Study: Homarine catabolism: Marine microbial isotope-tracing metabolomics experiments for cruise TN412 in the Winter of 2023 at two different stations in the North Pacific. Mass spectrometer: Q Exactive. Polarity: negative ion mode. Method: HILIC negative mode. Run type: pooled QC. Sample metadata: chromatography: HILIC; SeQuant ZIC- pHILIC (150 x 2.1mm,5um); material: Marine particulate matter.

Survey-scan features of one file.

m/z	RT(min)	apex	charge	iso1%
80.964	13.33	5.7e5	-	-
117.018	13.44	6.6e5	1	5
83.024	13.44	3.1e5	-	-
109.040	13.44	2.8e5	-	-
147.029	13.45	3.3e5	-	-
61.987	13.52	1.4e6	-	-
61.001	13.52	2.8e5	-	-
80.964	13.66	8.3e5	-	-
133.013	13.69	1.1e6	1	5
61.987	13.74	1.6e6	-	-
80.964	13.74	1.0e6	-	-
61.987	13.81	1.5e6	-	-
106.040	13.88	4.1e5	-	-
90.970	13.95	4.1e5	-	-
175.024	13.95	3.9e5	1	10
80.964	13.97	6.4e5	-	-
116.927	14.02	4.9e5	-	-
103.003	14.07	2.9e5	-	-
165.019	14.08	7.3e5	1	10
103.998	14.08	2.9e5	-	-
121.029	14.08	2.6e5	-	-
80.964	14.10	6.1e5	-	-
133.013	14.11	9.5e5	1	8
106.040	14.13	1.1e6	-	-
90.970	14.13	3.8e5	-	-
83.024	14.13	3.4e5	-	-
109.040	14.13	2.8e5	-	-
107.035	14.13	2.6e5	-	-
116.928	14.17	4.1e5	-	-
116.927	14.32	4.8e5	-	-
103.998	14.36	3.2e5	-	-
61.987	14.44	1.3e6	-	-
80.964	14.44	4.8e5	-	-
61.001	14.47	2.6e5	-	-
116.928	14.50	4.0e5	-	-
74.993	14.63	8.1e5	-	-
132.983	14.63	3.3e5	-	-
61.987	14.71	1.3e6	-	-
80.964	14.71	6.1e5	-	-
80.964	14.77	6.3e5	-	-
61.987	14.78	1.2e6	-	-
90.970	14.78	4.3e5	-	-
61.987	14.93	1.2e6	-	-
80.964	14.94	5.9e5	-	-
103.998	14.96	3.6e5	-	-
116.928	14.99	4.9e5	-	-
106.040	14.99	3.2e5	-	-
61.987	15.00	1.2e6	-	-
200.986	15.00	3.4e5	-	-
62.996	15.05	5.6e6	-	-
61.995	15.07	7.9e6	-	-
80.964	15.07	9.3e5	-	-
118.941	15.07	4.4e5	-	-
316.861	15.10	6.8e5	-	-
505.857	15.10	5.1e5	-	-
216.897	15.10	4.9e5	-	-
96.959	15.11	1.1e9	1	0
97.958	15.11	8.8e6	-	-
79.956	15.11	4.9e6	-	-
195.927	15.11	2.9e6	-	-
100.959	15.11	5.3e5	-	-
157.015	15.11	5.3e5	-	-
123.865	15.11	3.6e5	-	-
194.927	15.13	1.5e8	1	0
292.895	15.13	1.5e6	-	-
174.937	15.13	4.5e5	-	-
81.952	15.13	4.3e5	-	-
226.910	15.13	3.8e5	-	-
198.919	15.13	3.7e5	-	-
61.996	15.14	8.7e5	-	-
97.009	15.14	7.2e5	-	-
226.912	15.14	3.9e5	-	-
96.888	15.14	3.2e5	-	-
97.206	15.16	7.8e5	-	-
96.713	15.16	7.1e5	-	-
314.865	15.17	1.8e6	-	-
216.909	15.19	1.2e6	-	-
96.976	15.20	1.8e6	-	-
214.071	15.20	1.5e6	-	-
176.916	15.20	1.5e6	-	-
330.842	15.20	3.0e5	-	-
96.977	15.22	1.3e6	-	-
96.909	15.23	6.2e5	-	-
213.073	15.23	3.3e5	-	-
61.115	15.23	3.0e5	-	-
87.044	15.23	2.6e5	-	-
61.001	15.28	8.0e5	-	-
61.017	15.28	3.0e5	-	-
96.934	15.28	2.8e5	-	-
62.996	15.31	5.5e6	-	-
81.952	15.33	2.7e5	-	-
91.021	15.33	2.6e5	-	-
96.713	15.34	3.8e5	-	-
249.977	15.37	2.8e5	-	-
136.939	15.39	5.6e5	-	-
212.075	15.40	3.4e7	-	-
103.998	15.40	9.7e5	-	-
106.040	15.50	1.8e6	-	-
107.035	15.50	5.1e5	-	-
132.056	15.50	3.5e5	-	-
213.078	15.54	3.6e6	-	-
88.987	15.60	4.1e5	-	-
94.980	15.65	6.5e5	-	-
88.987	15.74	2.5e6	1	2
83.024	15.77	2.9e5	-	-
106.040	15.79	8.4e5	-	-
116.928	15.84	5.3e5	-	-
118.941	15.85	4.1e5	-	-
61.987	15.89	1.0e6	-	-
175.024	15.95	4.5e5	-	-
118.941	15.95	3.7e5	-	-
90.970	16.03	3.1e5	-	-
61.987	16.05	1.0e6	-	-
94.980	16.10	6.7e5	-	-
106.040	16.10	4.3e5	-	-
61.987	16.22	1.0e6	-	-
80.964	16.28	5.8e5	-	-
61.987	16.36	1.0e6	-	-
106.040	16.40	7.1e5	-	-
74.993	16.48	6.0e5	-	-
94.980	16.49	6.8e5	-	-
135.944	16.49	2.6e5	-	-
80.964	16.54	5.3e5	-	-
61.987	16.55	1.0e6	-	-
61.987	16.60	1.0e6	-	-
106.040	16.68	1.0e6	-	-
106.040	16.78	1.3e6	1	6
109.040	16.78	3.7e5	-	-
107.035	16.78	3.0e5	-	-
83.024	16.78	2.9e5	-	-
61.987	16.81	9.3e5	-	-
80.964	16.83	4.8e5	-	-
94.979	16.88	5.9e5	-	-
83.024	16.92	2.6e5	-	-
61.987	16.95	9.0e5	-	-
80.964	16.98	4.6e5	-	-
61.987	17.05	8.9e5	-	-
106.040	17.06	9.0e5	1	4
61.987	17.21	9.3e5	-	-
61.001	17.21	3.6e5	-	-
94.980	17.38	6.7e5	-	-
61.001	17.38	2.7e5	-	-
106.040	17.42	7.8e5	1	6
83.024	17.44	2.8e5	-	-
87.044	17.47	2.8e5	-	-
80.964	17.49	6.3e5	-	-
61.987	17.55	1.0e6	-	-
209.009	17.55	4.4e5	1	11
80.964	17.57	6.4e5	-	-
94.992	17.57	2.9e5	-	-
74.993	17.66	6.6e5	-	-
94.979	17.69	6.1e5	-	-
90.970	17.69	4.4e5	-	-
80.964	17.75	5.3e5	-	-
116.928	17.77	2.7e6	-	-
117.928	17.77	3.0e5	-	-
93.033	17.77	2.6e5	-	-
96.959	17.83	6.6e5	-	-
61.987	17.93	9.5e5	-	-
94.979	17.93	6.2e5	-	-
112.936	18.10	3.9e5	-	-
106.040	18.15	8.1e5	-	-
83.024	18.15	3.2e5	-	-
109.040	18.15	2.6e5	-	-
106.040	18.22	5.6e5	-	-
94.992	18.22	3.9e5	-	-
61.001	18.22	2.8e5	-	-
94.992	18.29	3.3e5	-	-
61.987	18.34	9.4e5	-	-
80.964	18.41	6.2e5	-	-
96.959	18.41	4.6e5	-	-
61.987	18.45	9.6e5	-	-
80.964	18.47	6.0e5	-	-
61.987	18.52	1.0e6	-	-
80.964	18.52	4.8e5	-	-
74.993	18.56	7.1e5	-	-
94.979	18.60	5.7e5	-	-
83.024	18.67	3.1e5	-	-
90.970	18.72	4.8e5	-	-
135.944	18.74	4.5e5	-	-
94.992	18.91	4.5e5	-	-
106.040	18.97	2.9e5	-	-
61.987	19.00	9.5e5	-	-
238.892	19.18	2.8e6	-	-
118.941	19.18	7.0e5	-	-
158.925	19.18	5.7e5	-	-
80.964	19.19	4.6e5	-	-
260.874	19.19	2.8e5	-	-
106.040	19.27	7.0e5	-	-
80.964	19.35	4.6e5	-	-
90.970	19.41	4.3e5	-	-
61.987	19.46	7.9e5	-	-
94.992	19.46	5.0e5	-	-
106.040	19.54	7.0e5	-	-
83.024	19.54	3.1e5	-	-
94.979	19.58	5.6e5	-	-
90.970	19.63	4.7e5	-	-
106.040	19.66	4.5e5	-	-
94.992	19.77	5.2e5	-	-
106.040	19.85	7.8e5	1	5
109.040	19.85	2.7e5	-	-
61.987	19.87	8.3e5	-	-
80.964	19.87	6.4e5	-	-
96.959	19.88	7.2e5	-	-
134.894	19.88	5.0e5	-	-
94.979	19.91	5.0e5	-	-
94.992	20.03	6.0e5	-	-
61.987	20.19	7.7e5	-	-
94.992	20.19	6.0e5	-	-
61.987	20.36	7.6e5	-	-
61.987	20.50	7.7e5	-	-
94.980	20.50	4.7e5	-	-
90.970	20.57	4.8e5	-	-
106.040	20.73	7.0e5	-	-
83.024	20.73	3.3e5	-	-
109.040	20.73	2.9e5	-	-
61.987	20.87	7.2e5	-	-
61.987	20.97	7.3e5	-	-
90.970	21.01	4.6e5	-	-
94.992	21.09	6.9e5	-	-
74.993	21.11	7.0e5	-	-
106.040	21.11	5.9e5	-	-
83.024	21.11	2.7e5	-	-
61.001	21.23	3.1e5	-	-
90.970	21.30	4.8e5	-	-
61.987	21.31	6.8e5	-	-
94.992	21.44	7.5e5	-	-
106.040	21.49	1.2e6	1	5
80.964	21.49	7.0e5	-	-
61.987	21.49	6.5e5	-	-
83.024	21.49	5.8e5	-	-
109.040	21.49	4.5e5	-	-
68.013	21.49	2.9e5	-	-
135.944	21.55	5.5e5	-	-
61.987	21.58	6.3e5	-	-
107.035	21.60	3.2e5	-	-
94.992	21.74	7.8e5	-	-
61.987	21.80	6.9e5	-	-
106.040	21.86	1.4e6	-	-
61.987	21.86	6.5e5	-	-
80.964	21.86	6.0e5	-	-
109.040	21.94	4.9e5	-	-
107.035	21.94	3.8e5	-	-
90.970	21.96	4.8e5	-	-
91.029	21.96	2.7e5	-	-
80.964	21.99	4.3e5	-	-
61.987	22.05	6.5e5	-	-
61.001	22.07	2.6e5	-	-
94.992	22.09	7.3e5	-	-
90.970	22.13	4.4e5	-	-
94.992	22.21	7.5e5	-	-
135.944	22.21	4.9e5	-	-
94.979	22.24	4.4e5	-	-
106.040	22.28	1.1e6	-	-
94.992	22.35	7.1e5	-	-
61.987	22.37	6.4e5	-	-
135.944	22.37	4.5e5	-	-
80.964	22.46	5.3e5	-	-
135.944	22.65	4.1e5	-	-
90.970	22.69	4.8e5	-	-
135.944	22.84	3.5e5	-	-
91.029	22.86	4.6e5	-	-
106.040	22.88	1.9e6	1	5
83.024	22.88	8.8e5	-	-
109.040	22.88	8.8e5	1	4
107.035	22.88	4.5e5	-	-
68.013	22.88	4.4e5	-	-
132.056	22.88	3.0e5	1	11
92.024	22.88	2.9e5	-	-
122.035	22.88	2.8e5	-	-
61.987	22.91	5.3e5	-	-
116.927	22.95	9.5e5	-	-
96.959	22.95	7.5e5	-	-
162.959	22.95	4.6e5	-	-
100.985	22.95	3.2e5	-	-
80.964	23.00	5.0e5	-	-
90.970	23.07	6.1e5	-	-
106.040	23.18	8.1e5	-	-
90.970	23.21	6.4e5	-	-
116.927	23.21	3.6e5	-	-
106.040	23.24	7.9e5	-	-
132.983	23.24	3.1e5	-	-
74.993	23.37	9.5e5	-	-
90.970	23.37	6.5e5	-	-
92.024	23.37	2.8e5	-	-
116.927	23.54	5.2e5	-	-
80.964	23.57	5.8e5	-	-
91.029	23.57	5.5e5	-	-
122.035	23.59	4.2e5	-	-
82.029	23.60	3.2e5	-	-
94.992	23.62	1.3e6	-	-
86.024	23.63	3.1e5	-	-
61.987	23.65	5.2e5	-	-
80.964	23.65	4.3e5	-	-
98.024	23.65	3.7e5	-	-
122.035	23.70	5.7e5	-	-
61.987	23.74	6.4e5	-	-
80.964	23.74	5.0e5	-	-
107.024	23.76	4.7e5	-	-
82.029	23.76	4.2e5	-	-
111.019	23.76	3.3e5	-	-
110.035	23.76	2.8e5	-	-
92.024	23.82	6.7e5	-	-
80.964	23.82	4.7e5	-	-
108.019	23.82	4.2e5	-	-
122.035	23.84	8.2e5	-	-
105.045	23.85	2.8e5	-	-
107.024	23.87	5.4e5	-	-
124.051	23.91	2.8e5	-	-
80.964	23.93	7.3e5	-	-
95.024	23.93	6.2e5	1	7
61.987	23.93	5.8e5	-	-
91.029	23.94	1.1e6	-	-
107.035	23.94	8.3e5	-	-
92.024	23.94	7.7e5	-	-
90.009	23.94	2.9e5	-	-
140.965	23.94	2.6e5	-	-
72.992	23.96	2.8e5	-	-
180.958	24.00	4.1e5	-	-
83.024	24.03	2.7e6	1	4
246.930	24.03	3.5e5	-	-
80.964	24.08	7.7e5	-	-
166.062	24.09	2.7e5	-	-
106.040	24.11	3.1e6	-	-
83.024	24.11	3.0e6	-	-
61.001	24.12	5.8e5	-	-
409.868	24.12	3.5e5	-	-
121.028	24.12	3.0e5	-	-
226.054	24.12	2.8e5	-	-
87.044	24.12	2.8e5	-	-
114.019	24.14	3.6e5	-	-
139.050	24.14	2.9e5	-	-
72.008	24.14	2.7e5	-	-
336.889	24.14	2.6e5	-	-
109.040	24.15	4.2e6	-	-
106.040	24.15	3.7e6	-	-
122.035	24.15	1.6e6	-	-
86.024	24.15	1.2e6	-	-
136.051	24.15	1.1e6	-	-
108.019	24.15	7.8e5	-	-
82.040	24.15	3.7e5	-	-
84.008	24.15	3.1e5	-	-
96.987	24.17	3.2e6	-	-
100.002	24.18	4.0e5	-	-
61.115	24.18	3.0e5	-	-
150.962	24.20	4.1e5	-	-
133.040	24.20	2.9e5	-	-
178.061	24.20	2.7e5	-	-
157.015	24.21	5.5e5	-	-
130.040	24.21	2.9e5	-	-
73.028	24.21	2.7e5	-	-
80.011	24.23	1.7e6	-	-
61.000	24.23	6.8e5	-	-
515.832	24.23	4.5e5	-	-
73.016	24.23	3.6e5	-	-
213.073	24.23	2.8e5	-	-
83.024	24.24	4.2e6	-	-
462.869	24.24	4.9e5	-	-
454.853	24.24	4.5e5	-	-
149.046	24.24	3.8e5	-	-
118.040	24.24	3.8e5	-	-
754.752	24.24	3.2e5	-	-
127.050	24.24	2.7e5	-	-
82.029	24.26	1.1e6	-	-
158.007	24.26	3.6e5	-	-
188.939	24.27	2.9e7	-	-
314.900	24.27	4.9e6	1	7
676.112	24.27	3.9e5	-	-
560.817	24.29	1.2e6	-	-
336.901	24.29	1.1e6	-	-
816.082	24.29	3.3e5	-	-
557.842	24.29	2.8e5	-	-
682.125	24.30	5.0e5	-	-
343.897	24.30	2.9e5	-	-
189.942	24.32	7.6e5	-	-
303.909	24.32	6.1e5	-	-
694.808	24.32	5.2e5	-	-
270.929	24.32	4.9e5	-	-
655.791	24.32	4.7e5	-	-
61.001	24.32	4.5e5	-	-
123.055	24.32	3.5e5	-	-
175.062	24.32	3.5e5	-	-
157.123	24.32	3.3e5	-	-
760.095	24.32	2.8e5	-	-
94.029	24.32	2.7e5	-	-
268.925	24.33	2.1e7	-	-
202.952	24.33	2.7e6	-	-
568.833	24.33	1.4e6	-	-
537.833	24.33	1.3e6	-	-
674.797	24.33	1.1e6	-	-
256.927	24.33	1.1e6	-	-
164.964	24.33	8.3e5	-	-
473.860	24.33	5.7e5	-	-
145.983	24.33	5.6e5	-	-
652.817	24.33	5.5e5	-	-
515.851	24.33	5.5e5	-	-
732.763	24.33	4.8e5	-	-
668.786	24.33	3.7e5	-	-
93.033	24.33	2.9e5	-	-
369.386	24.33	2.6e5	-	-
